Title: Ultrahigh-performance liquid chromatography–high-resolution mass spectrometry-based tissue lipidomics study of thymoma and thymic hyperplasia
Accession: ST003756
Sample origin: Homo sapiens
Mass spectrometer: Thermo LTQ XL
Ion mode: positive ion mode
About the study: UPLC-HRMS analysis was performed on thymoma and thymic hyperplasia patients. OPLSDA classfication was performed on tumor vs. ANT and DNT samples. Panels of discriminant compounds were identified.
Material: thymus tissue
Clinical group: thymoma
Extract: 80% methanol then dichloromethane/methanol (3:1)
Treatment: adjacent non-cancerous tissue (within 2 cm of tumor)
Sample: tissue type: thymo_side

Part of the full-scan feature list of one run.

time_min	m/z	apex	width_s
11.88	788.404	6.3e3	13
11.90	789.598	5.3e4	10
11.90	789.649	4.0e4	18
11.90	811.645	2.9e4	14
11.90	788.684	2.3e4	22
11.90	811.708	2.1e4	15
11.90	788.516	1.4e4	12
11.90	881.628	1.2e4	26
11.90	790.588	8.4e3	13
11.90	198.655	7.9e3	30
11.90	826.567	7.2e3	16
11.91	811.699	2.1e4	14
11.91	788.503	1.1e4	11
11.91	789.708	7.4e3	19
11.91	788.815	6.9e3	8
11.93	788.714	1.6e4	13
11.93	283.741	1.3e4	25
11.93	789.558	1.0e4	23
11.93	788.464	8.6e3	10
11.93	789.493	7.5e3	13
11.95	833.646	1.4e4	20
11.95	788.746	1.4e4	14
11.95	789.746	7.8e3	11
11.95	788.412	6.2e3	6
11.96	788.660	4.0e4	15
11.96	788.569	3.5e4	14
11.96	785.697	9.3e3	16
11.96	785.606	7.4e3	18
11.98	839.631	2.2e4	17
11.98	592.564	2.1e4	17
11.98	770.568	1.1e4	13
11.98	198.658	8.1e3	21
11.99	798.633	2.7e4	21
11.99	734.604	1.2e4	18
12.01	196.757	1.3e4	13
12.01	786.684	7.9e3	17
12.01	786.618	7.6e3	11
12.01	797.601	6.1e3	7
12.03	789.585	1.6e4	6
12.03	788.559	1.5e4	7
12.03	664.585	1.3e4	18
12.03	855.613	1.1e4	19
12.03	807.630	9.0e3	16
12.03	637.622	8.0e3	15
12.06	785.680	1.4e4	22
12.06	970.714	6.9e3	21
12.08	817.637	7.7e3	31
12.09	662.569	9.2e3	21
12.11	786.603	1.3e4	24
12.14	578.585	3.3e4	11
12.14	730.572	2.3e4	17
12.14	194.117	8.8e3	46
12.14	841.647	8.1e3	31
12.18	690.600	9.4e3	16
12.18	196.761	7.6e3	9
12.19	644.595	9.4e3	16
12.19	761.622	6.4e3	14
12.21	840.644	1.8e4	28
12.23	196.763	7.0e3	8
12.25	837.680	6.9e3	39
12.25	184.073	6.2e3	18
12.26	186.043	1.4e4	111
12.37	646.610	1.0e4	16
12.37	109.075	7.4e3	31
12.39	566.559	6.6e3	16
12.44	145.169	8.4e4	45
12.44	113.107	2.9e4	135
12.46	116.143	4.8e4	70
12.46	318.299	6.7e3	25
12.48	611.617	8.6e3	19
12.61	196.760	7.7e3	31
12.62	822.597	8.5e3	19
12.64	620.595	1.1e4	18
12.64	746.527	7.7e3	16
12.66	610.621	6.2e3	17
12.68	772.583	4.6e4	34
12.69	746.540	1.2e4	17
12.71	776.613	1.1e4	24
12.73	796.582	1.7e4	18
12.73	168.123	1.0e4	130
12.73	791.624	9.6e3	19
12.73	598.574	9.3e3	56
12.73	862.535	7.4e3	18
12.75	196.757	7.2e3	9
12.75	663.648	7.1e3	19
12.77	768.548	2.0e4	19
12.78	746.533	8.5e3	11
12.78	614.557	7.7e3	20
12.78	756.631	7.3e3	18
12.80	605.527	6.7e3	9
12.82	773.650	9.3e3	18
12.87	505.515	6.7e3	21
12.87	240.268	6.2e3	16
12.89	808.663	6.9e3	26
12.89	582.599	6.2e3	19
12.92	504.512	2.0e4	26
12.94	581.596	1.5e4	22
12.94	787.666	1.1e4	29
12.96	167.012	1.1e4	113
12.96	172.133	9.2e3	40
